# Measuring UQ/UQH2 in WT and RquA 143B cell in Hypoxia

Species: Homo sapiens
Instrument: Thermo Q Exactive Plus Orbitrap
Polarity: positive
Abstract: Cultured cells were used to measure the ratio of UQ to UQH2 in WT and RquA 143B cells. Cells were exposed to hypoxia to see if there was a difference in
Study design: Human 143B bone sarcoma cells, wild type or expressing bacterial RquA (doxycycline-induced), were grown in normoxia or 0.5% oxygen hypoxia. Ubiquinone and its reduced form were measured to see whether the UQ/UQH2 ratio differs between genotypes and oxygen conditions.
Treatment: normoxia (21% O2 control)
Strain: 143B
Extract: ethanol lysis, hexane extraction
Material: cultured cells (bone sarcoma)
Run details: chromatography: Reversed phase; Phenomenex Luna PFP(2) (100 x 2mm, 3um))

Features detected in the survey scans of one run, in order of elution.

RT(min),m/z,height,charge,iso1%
0.75,600.884,6.4e4,-,-
0.75,889.498,5.4e4,-,-
0.75,905.661,5.1e4,-,-
0.75,697.850,4.5e4,-,-
0.75,975.312,3.7e4,-,-
0.75,782.812,3.5e4,-,-
0.76,628.860,1.9e5,1,23
0.76,964.785,1.9e5,-,-
0.76,848.791,1.7e5,-,-
0.76,966.792,7.7e4,-,-
0.76,765.837,5.0e4,1,49
0.76,833.807,4.9e4,-,-
0.76,941.315,4.3e4,-,-
0.76,682.803,3.8e4,-,-
0.76,839.340,3.4e4,-,-
0.76,804.843,1.3e5,1,18
0.76,940.823,1.3e5,-,-
0.76,736.858,1.2e5,-,-
0.76,984.772,1.1e5,1,21
0.76,773.520,1.1e5,-,-
0.76,832.823,1.0e5,1,45
0.76,900.811,9.5e4,1,73
0.76,949.489,5.4e4,1,54
0.76,974.518,5.3e4,-,-
0.76,746.883,4.9e4,-,-
0.76,935.809,4.9e4,1,62
0.76,867.823,4.7e4,1,65
0.76,805.348,3.6e4,2,66
0.76,907.325,3.6e4,-,-
0.76,882.869,3.5e4,-,-
0.76,731.822,3.5e4,-,-
0.76,780.801,1.9e5,1,16
0.76,916.786,1.5e5,1,16
0.76,696.848,1.4e5,-,-
0.76,872.829,1.4e5,-,-
0.76,932.524,1.4e5,1,53
0.76,905.488,1.1e5,-,-
0.76,830.809,1.0e5,-,-
0.76,881.494,9.1e4,-,-
0.76,748.510,8.6e4,1,55
0.76,610.916,7.3e4,1,14
0.76,906.523,6.8e4,-,-
0.76,678.901,6.0e4,-,-
0.76,685.427,5.1e4,1,44
0.76,625.852,4.4e4,-,-
0.76,873.328,4.3e4,-,-
0.76,812.508,1.3e5,-,-
0.76,694.834,1.3e5,1,11
0.76,668.870,1.0e5,-,-
0.76,764.506,8.5e4,3,140
0.76,929.504,7.0e4,-,-
0.76,968.801,6.5e4,1,92
0.76,986.490,4.5e4,-,-
0.76,719.850,4.4e4,-,-
0.76,608.880,3.6e4,-,-
0.76,686.817,3.4e4,-,-
0.77,820.507,1.9e5,1,50
0.77,880.506,1.0e5,-,-
0.77,948.476,7.5e4,1,70
0.77,813.527,7.5e4,-,-
0.77,877.566,7.4e4,-,-
0.77,956.479,6.8e4,-,-
0.77,848.518,5.9e4,1,48
0.77,999.505,5.3e4,-,-
0.77,829.819,3.4e4,-,-
0.77,888.481,9.9e4,-,-
0.77,651.866,5.0e4,-,-
0.77,935.552,3.6e4,-,-
0.77,883.521,3.9e4,-,-
0.77,664.467,3.7e4,-,-
0.78,718.838,1.2e5,-,-
0.78,786.813,9.2e4,-,-
0.78,854.812,7.2e4,-,-
0.78,922.806,5.9e4,-,-
0.78,650.852,1.9e5,-,-
0.78,859.536,9.2e4,-,-
0.78,886.573,7.9e4,-,-
0.78,840.553,7.3e4,-,-
0.78,640.823,5.6e4,-,-
0.78,990.792,4.9e4,-,-
0.78,660.806,4.9e4,-,-
0.78,892.520,4.7e4,-,-
0.78,666.828,4.4e4,-,-
0.78,708.809,3.9e4,-,-
0.79,833.575,5.6e4,-,-
0.79,875.554,3.9e4,-,-
0.79,858.594,1.1e5,-,-
0.79,866.500,3.7e4,-,-
0.79,894.559,8.3e4,1,51
0.80,741.542,1.6e5,-,-
0.80,853.650,9.8e4,-,-
0.80,801.530,7.9e4,-,-
0.80,872.566,7.7e4,1,63
0.80,902.582,7.2e4,-,-
0.80,822.514,6.8e4,1,55
0.80,868.528,6.7e4,-,-
0.80,869.519,3.9e4,-,-
0.80,800.552,1.9e5,-,-
0.80,925.515,1.1e5,1,62
0.80,717.451,8.6e4,-,-
0.80,829.563,5.5e4,-,-
0.80,606.553,3.4e4,-,-
0.80,860.620,1.1e5,1,46
0.80,854.596,6.2e4,-,-
0.80,972.658,4.0e4,-,-
0.81,831.556,1.2e5,-,-
0.81,674.523,5.2e4,-,-
0.81,863.575,4.2e4,-,-
0.81,901.516,3.9e4,-,-
0.81,647.459,1.2e5,1,48
0.81,881.605,5.0e4,-,-
0.81,850.666,4.6e4,-,-
0.82,849.680,5.0e4,-,-
0.82,803.518,4.1e4,-,-
0.82,838.650,1.8e5,-,-
0.82,928.625,1.7e5,1,46
0.82,844.626,3.4e4,-,-
0.82,842.676,1.6e5,-,-
0.82,841.730,7.7e4,-,-
0.82,664.446,6.5e4,-,-
0.82,839.640,9.3e4,-,-
0.82,852.669,4.5e4,-,-
0.82,859.534,4.3e4,-,-
0.83,825.651,7.0e4,-,-
0.83,907.541,3.4e4,-,-
0.83,803.661,3.5e4,-,-
0.83,837.640,9.4e4,-,-
0.83,889.557,7.2e4,-,-
0.83,717.583,5.0e4,-,-
0.83,691.544,4.6e4,-,-
0.83,737.590,4.0e4,-,-
0.84,701.527,9.4e4,1,63
0.84,942.464,4.0e4,-,-
0.84,675.521,3.6e4,-,-
0.84,888.554,1.4e5,-,-
0.84,861.478,4.9e4,-,-
0.84,846.481,4.4e4,-,-
0.84,876.528,3.7e4,-,-
0.84,817.698,1.8e5,-,-
0.84,764.597,1.5e5,1,30
0.84,839.646,9.6e4,-,-
0.84,625.518,9.6e4,-,-
0.84,843.683,9.1e4,-,-
0.84,708.543,7.6e4,1,18
0.84,779.565,7.0e4,-,-
0.84,606.546,4.3e4,1,28
0.84,833.581,4.3e4,-,-
0.84,826.670,4.1e4,-,-
0.84,681.508,4.0e4,-,-
0.85,651.533,1.3e5,1,54
0.85,722.603,1.0e5,1,20
0.85,604.534,9.0e4,-,-
0.85,841.711,8.0e4,-,-
0.85,674.514,6.3e4,-,-
0.85,854.564,5.9e4,-,-
0.85,717.571,5.5e4,-,-
0.85,676.527,4.7e4,1,47
0.85,890.658,4.1e4,-,-
0.85,862.470,3.9e4,-,-
0.85,829.705,6.3e4,-,-
0.85,868.685,5.6e4,-,-
0.85,863.557,5.4e4,-,-
0.85,845.501,4.1e4,-,-
0.85,853.667,3.3e4,-,-
0.85,846.488,5.1e4,-,-
0.85,647.460,1.3e5,1,50
0.86,630.625,1.8e5,1,48
0.86,633.638,1.0e5,1,34
0.86,601.517,7.2e4,1,40
0.86,885.569,9.1e4,-,-
0.86,802.523,5.3e4,-,-
0.86,804.446,3.3e4,-,-
0.86,906.609,6.7e4,-,-
0.86,803.505,3.9e4,-,-
0.86,876.516,3.7e4,-,-
0.86,869.482,3.4e4,-,-
0.86,606.542,3.6e4,-,-
0.87,798.523,1.0e5,-,-
0.87,801.497,4.3e4,-,-
0.87,854.550,8.4e4,1,52
0.87,861.497,3.4e4,-,-
0.88,765.554,5.5e4,-,-
0.88,829.700,5.4e4,-,-
0.88,892.481,4.5e4,-,-
0.88,626.520,4.3e4,-,-
0.88,833.593,3.6e4,-,-
0.88,885.548,6.8e4,-,-
0.88,881.605,5.1e4,-,-
0.89,903.572,3.7e4,-,-
0.89,941.483,7.5e4,-,-
0.89,702.539,6.6e4,-,-
0.90,843.683,9.0e4,-,-
0.90,827.697,4.9e4,-,-
0.90,729.539,4.8e4,-,-
0.90,833.581,4.0e4,-,-
0.90,676.533,3.8e4,-,-
0.90,837.642,8.6e4,-,-
0.90,851.678,4.3e4,-,-
0.90,863.535,3.9e4,-,-
0.90,717.555,6.7e4,-,-
